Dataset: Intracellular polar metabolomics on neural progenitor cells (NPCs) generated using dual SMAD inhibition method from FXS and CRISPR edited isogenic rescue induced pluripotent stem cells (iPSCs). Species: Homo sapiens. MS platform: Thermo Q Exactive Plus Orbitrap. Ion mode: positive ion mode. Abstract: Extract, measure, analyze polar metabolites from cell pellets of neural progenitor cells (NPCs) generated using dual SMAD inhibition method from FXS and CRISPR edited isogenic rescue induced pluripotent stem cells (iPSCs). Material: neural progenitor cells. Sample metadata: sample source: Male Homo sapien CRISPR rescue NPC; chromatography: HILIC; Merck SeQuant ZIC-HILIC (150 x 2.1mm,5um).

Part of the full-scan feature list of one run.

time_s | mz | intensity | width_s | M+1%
389 | 202.155 | 6.3e4 | 9 | -
389 | 296.045 | 5.2e4 | 20 | -
389 | 174.112 | 4.9e4 | 9 | -
390 | 182.129 | 2.1e5 | 74 | -
390 | 118.082 | 2.0e5 | 27 | -
390 | 223.165 | 1.9e5 | 96 | -
390 | 184.181 | 1.5e5 | 104 | -
390 | 158.117 | 1.0e5 | 107 | -
390 | 183.079 | 8.1e4 | 44 | -
390 | 146.117 | 7.3e4 | 27 | -
390 | 118.094 | 7.1e4 | 7 | -
390 | 166.046 | 7.0e4 | 6 | -
390 | 177.095 | 7.0e4 | 34 | -
390 | 176.139 | 6.1e4 | 10 | -
392 | 114.103 | 4.4e5 | 52 | -
392 | 197.128 | 2.0e5 | 50 | -
392 | 112.112 | 1.6e5 | 96 | -
392 | 154.097 | 1.6e5 | 59 | -
392 | 142.134 | 1.3e5 | 42 | -
392 | 210.123 | 1.2e5 | 53 | -
392 | 152.082 | 1.1e5 | 52 | -
392 | 105.074 | 9.9e4 | 47 | -
392 | 226.107 | 8.2e4 | 19 | -
392 | 172.144 | 7.4e4 | 6 | -
392 | 196.097 | 7.2e4 | 37 | -
392 | 203.223 | 5.8e4 | 13 | -
393 | 118.083 | 1.9e5 | 9 | -
393 | 284.196 | 9.8e4 | 50 | -
393 | 156.149 | 9.0e4 | 52 | -
393 | 128.082 | 6.7e4 | 13 | -
393 | 128.143 | 6.5e4 | 14 | -
393 | 164.082 | 6.3e4 | 11 | -
393 | 230.102 | 6.2e4 | 11 | -
393 | 142.123 | 6.2e4 | 19 | -
393 | 207.017 | 6.0e4 | 7 | -
396 | 222.112 | 1.8e5 | 64 | -
396 | 306.080 | 1.8e5 | 13 | -
396 | 156.113 | 1.7e5 | 96 | -
396 | 191.081 | 1.4e5 | 52 | -
396 | 316.189 | 1.4e5 | 30 | -
